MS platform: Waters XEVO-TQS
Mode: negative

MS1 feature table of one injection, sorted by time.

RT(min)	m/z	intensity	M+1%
14.16	172.788	2.4e6	-
14.16	155.182	1.8e6	-
14.16	155.054	1.5e6	-
14.16	119.073	1.2e6	-
14.16	194.491	9.8e5	-
14.16	155.246	8.5e5	-
14.20	217.283	1.8e6	-
14.20	217.155	1.7e6	-
14.20	154.990	1.5e6	-
14.20	140.585	1.0e6	-
14.20	118.817	7.5e5	-
14.20	222.852	5.7e5	-
14.20	245.067	5.3e5	-
14.20	136.616	3.3e5	-
14.25	216.963	2.1e6	-
14.25	197.052	1.5e6	-
14.25	174.581	1.0e6	-
14.25	201.022	8.4e5	-
14.29	174.837	1.7e6	-
14.29	119.009	9.6e5	-
14.29	156.847	7.8e5	-
14.29	164.786	6.2e5	-
14.29	305.244	4.6e5	-
14.29	386.608	4.5e5	-
14.29	83.028	3.9e5	-
14.33	140.521	1.1e6	-
14.33	174.453	8.1e5	-
14.33	164.850	7.3e5	-
14.33	96.921	6.9e5	-
14.33	201.086	5.9e5	-
14.38	117.217	1.9e6	-
14.38	216.707	1.8e6	-
14.38	154.798	1.8e6	-
14.38	141.161	1.7e6	-
14.38	175.093	1.1e6	-
14.38	197.180	1.1e6	-
14.38	220.932	1.0e6	-
14.38	227.206	8.3e5	-
14.42	172.532	2.8e6	-
14.42	216.899	2.0e6	-
